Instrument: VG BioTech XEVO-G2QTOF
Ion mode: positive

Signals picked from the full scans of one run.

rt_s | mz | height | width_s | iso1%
203 | 624.281 | 2.1e3 | 5 | 17
203 | 355.101 | 2.0e3 | 5 | 10
203 | 179.034 | 1.4e3 | 4 | -
203 | 209.154 | 1.3e3 | 5 | -
204 | 193.051 | 1.8e3 | 5 | -
208 | 219.175 | 8.6e2 | 4 | -
208 | 207.138 | 6.6e3 | 3 | 15
208 | 211.131 | 7.7e2 | 4 | -
209 | 594.147 | 1.1e3 | 4 | 31
209 | 421.148 | 1.6e3 | 2 | -
210 | 400.220 | 7.9e2 | 3 | -
211 | 594.140 | 8.5e2 | 8 | -
211 | 147.044 | 2.8e3 | 3 | 9
211 | 233.084 | 9.0e2 | 3 | -
212 | 197.117 | 9.1e2 | 4 | -
213 | 626.306 | 1.2e3 | 3 | 23
213 | 508.128 | 1.2e3 | 6 | -
215 | 163.038 | 3.1e3 | 4 | -
215 | 235.181 | 3.4e4 | 5 | 16
215 | 153.054 | 1.2e3 | 3 | -
215 | 295.102 | 1.2e3 | 2 | -
216 | 209.117 | 1.6e3 | 4 | -
216 | 434.217 | 1.3e3 | 4 | 32
218 | 158.961 | 8.2e2 | 34 | -
218 | 688.264 | 9.8e2 | 4 | 40
219 | 219.175 | 1.4e3 | 4 | -
219 | 201.164 | 1.9e3 | 4 | 25
220 | 706.273 | 1.8e3 | 4 | 34
221 | 734.321 | 9.1e2 | 2 | -
221 | 706.285 | 7.8e2 | 6 | -
221 | 177.054 | 1.4e3 | 5 | -
224 | 434.203 | 5.9e3 | 4 | -
224 | 455.133 | 4.1e3 | 4 | 25
224 | 462.236 | 1.6e3 | 5 | -
225 | 219.149 | 3.0e3 | 3 | -
225 | 625.381 | 2.0e3 | 3 | -
225 | 259.080 | 2.7e3 | 8 | -
225 | 195.101 | 8.9e2 | 5 | -
227 | 295.102 | 1.1e4 | 4 | -
227 | 412.217 | 1.1e4 | 6 | 20
227 | 433.147 | 9.7e3 | 6 | 18
227 | 265.092 | 4.8e3 | 4 | -
227 | 395.190 | 4.0e3 | 4 | -
227 | 263.148 | 3.9e3 | 7 | -
227 | 440.249 | 3.4e3 | 6 | -
227 | 527.232 | 3.3e3 | 4 | -
227 | 427.144 | 3.3e3 | 5 | -
227 | 163.060 | 1.9e3 | 4 | 6
227 | 145.049 | 1.7e3 | 6 | -
227 | 97.028 | 1.6e3 | 4 | -
227 | 133.049 | 1.5e3 | 6 | -
227 | 241.070 | 1.5e3 | 8 | -
227 | 589.197 | 1.4e3 | 5 | 23
227 | 229.070 | 1.3e3 | 5 | -
227 | 115.037 | 1.2e3 | 7 | -
227 | 448.103 | 1.1e3 | 7 | -
227 | 277.090 | 1.1e3 | 6 | -
227 | 117.069 | 8.1e2 | 4 | -
227 | 174.076 | 7.8e2 | 4 | -
227 | 215.127 | 7.8e2 | 4 | -
228 | 502.290 | 8.8e3 | 5 | 29
228 | 147.044 | 2.5e3 | 7 | -
228 | 127.038 | 1.3e3 | 6 | -
228 | 620.238 | 1.1e3 | 7 | -
228 | 417.175 | 9.1e2 | 7 | -
231 | 224.164 | 7.1e3 | 6 | 9
232 | 153.127 | 1.5e3 | 6 | -
232 | 309.079 | 1.1e3 | 7 | -
232 | 371.147 | 1.1e3 | 3 | -
233 | 624.285 | 2.0e3 | 5 | 28
233 | 327.090 | 1.6e3 | 7 | 22
233 | 606.275 | 1.4e3 | 6 | -
235 | 611.163 | 4.3e4 | 7 | 30
235 | 303.050 | 1.7e4 | 7 | 14
235 | 295.104 | 2.0e3 | 5 | -
235 | 449.108 | 1.4e3 | 8 | 24
235 | 624.294 | 1.0e3 | 10 | -
236 | 465.104 | 1.2e4 | 6 | 21
236 | 412.218 | 5.0e3 | 7 | 23
236 | 440.250 | 3.7e3 | 4 | 20
236 | 314.139 | 3.5e3 | 6 | -
236 | 608.292 | 1.7e3 | 7 | -
240 | 206.081 | 1.8e3 | 2 | -
240 | 344.149 | 1.2e3 | 1 | -
242 | 177.055 | 9.6e2 | 4 | 16
242 | 158.961 | 8.4e2 | 12 | -
243 | 375.183 | 1.0e3 | 5 | -
243 | 219.174 | 9.7e2 | 16 | -
243 | 752.326 | 8.4e2 | 1 | -
244 | 201.164 | 8.5e2 | 9 | -
244 | 467.229 | 1.9e3 | 5 | -
245 | 591.392 | 3.5e3 | 5 | 27
245 | 413.342 | 3.0e3 | 6 | 20
245 | 377.321 | 3.0e3 | 5 | 29
245 | 411.326 | 2.9e3 | 5 | 28
245 | 329.249 | 2.7e3 | 5 | -
245 | 753.445 | 2.5e3 | 4 | -
245 | 311.237 | 2.4e3 | 5 | -
245 | 395.329 | 2.3e3 | 5 | -
245 | 429.337 | 1.3e3 | 5 | -
245 | 303.052 | 1.2e3 | 5 | 18
245 | 375.304 | 1.0e3 | 4 | -
246 | 595.168 | 7.7e3 | 5 | -
246 | 287.056 | 5.6e3 | 5 | -
246 | 476.194 | 1.6e3 | 5 | -
246 | 287.201 | 1.1e3 | 5 | -
246 | 556.374 | 1.0e3 | 5 | -
246 | 915.489 | 9.4e2 | 4 | -
246 | 753.327 | 8.3e2 | 5 | -
249 | 590.281 | 9.1e2 | 5 | -
250 | 606.273 | 1.9e3 | 4 | 33
250 | 624.286 | 1.7e3 | 4 | -
250 | 606.289 | 8.9e2 | 5 | -
251 | 595.167 | 5.0e4 | 4 | 30
251 | 287.055 | 2.5e4 | 4 | 17
251 | 449.108 | 1.9e4 | 4 | 20
252 | 621.354 | 1.7e3 | 6 | -
252 | 459.302 | 1.4e3 | 6 | -
254 | 414.233 | 3.5e3 | 4 | -
254 | 608.288 | 2.4e3 | 8 | 47
254 | 435.162 | 2.4e3 | 4 | -
256 | 441.297 | 8.8e2 | 15 | -
257 | 185.080 | 1.7e3 | 8 | -
257 | 139.075 | 1.6e3 | 3 | -
257 | 167.070 | 9.9e2 | 6 | -
258 | 583.223 | 2.7e3 | 5 | 25
258 | 592.294 | 2.1e3 | 7 | -
258 | 209.153 | 1.5e3 | 3 | 15
258 | 254.153 | 8.7e2 | 3 | -
258 | 610.308 | 1.3e3 | 4 | -
258 | 619.355 | 9.8e2 | 4 | -
258 | 528.222 | 7.9e2 | 3 | 33
259 | 303.123 | 2.2e3 | 3 | -
259 | 619.345 | 9.5e2 | 4 | -
259 | 235.169 | 7.8e2 | 4 | -
260 | 253.178 | 1.1e3 | 4 | -
260 | 177.054 | 8.9e2 | 4 | -
261 | 404.192 | 8.3e2 | 4 | 43
262 | 562.192 | 8.6e3 | 4 | 30
262 | 585.236 | 3.4e3 | 5 | 31
262 | 169.085 | 3.4e3 | 5 | 10
262 | 487.273 | 9.7e2 | 5 | 26
262 | 191.143 | 9.6e2 | 5 | -
262 | 567.224 | 8.3e2 | 5 | -
262 | 219.176 | 7.9e2 | 7 | -
263 | 314.137 | 2.0e3 | 4 | -
263 | 592.206 | 1.1e3 | 4 | 22
263 | 330.133 | 8.6e2 | 4 | -
265 | 626.300 | 3.2e3 | 5 | 25
267 | 604.262 | 8.2e2 | 3 | -
267 | 350.146 | 7.9e2 | 3 | 34
269 | 459.297 | 1.3e3 | 4 | -
271 | 576.298 | 5.1e3 | 6 | 31
271 | 610.306 | 1.1e3 | 4 | 22
271 | 594.307 | 1.1e3 | 5 | -
272 | 562.193 | 4.1e3 | 4 | 17
272 | 211.169 | 1.5e3 | 6 | -
275 | 624.284 | 3.3e4 | 5 | 34
275 | 606.273 | 9.5e3 | 5 | 33
275 | 549.214 | 3.3e3 | 7 | 24
275 | 443.314 | 2.3e3 | 3 | -
275 | 425.304 | 2.1e3 | 8 | 29
275 | 574.282 | 1.6e3 | 7 | 29
275 | 438.196 | 1.6e3 | 6 | -
275 | 583.220 | 1.5e3 | 7 | 31
275 | 623.375 | 8.2e2 | 3 | -
277 | 608.289 | 6.9e4 | 5 | 35
277 | 590.279 | 3.6e4 | 7 | 37
277 | 611.294 | 1.8e3 | 5 | -
277 | 404.189 | 1.2e3 | 6 | -
279 | 205.089 | 1.8e3 | 6 | -
282 | 551.239 | 2.0e3 | 7 | 30
283 | 737.331 | 5.6e3 | 6 | 49
283 | 567.233 | 1.2e3 | 12 | -
283 | 533.226 | 8.2e2 | 6 | -
284 | 753.327 | 5.2e3 | 4 | 38
285 | 457.207 | 4.2e3 | 4 | 13
285 | 191.143 | 3.4e3 | 4 | -
285 | 209.151 | 9.8e2 | 8 | -
285 | 133.102 | 8.4e2 | 4 | -
286 | 783.380 | 3.6e3 | 5 | 29
286 | 439.283 | 1.8e3 | 8 | -
286 | 457.293 | 1.6e3 | 8 | 20
286 | 723.361 | 1.3e3 | 8 | 38
286 | 421.276 | 1.2e3 | 7 | -
286 | 765.373 | 9.3e2 | 6 | 44
287 | 169.085 | 3.7e3 | 7 | -
287 | 569.244 | 1.7e3 | 9 | 30
287 | 471.275 | 1.7e3 | 6 | -
287 | 407.290 | 8.5e2 | 9 | -
289 | 313.254 | 1.2e3 | 5 | -
289 | 459.308 | 1.2e3 | 8 | -
291 | 624.285 | 1.5e4 | 6 | 34
291 | 606.274 | 1.4e4 | 8 | 28
291 | 439.198 | 3.8e3 | 7 | 21
292 | 610.306 | 1.7e3 | 12 | 33
292 | 787.305 | 1.5e3 | 7 | 40
292 | 441.297 | 1.5e3 | 6 | -
293 | 459.224 | 1.8e4 | 7 | 26
293 | 592.296 | 1.0e4 | 7 | 31
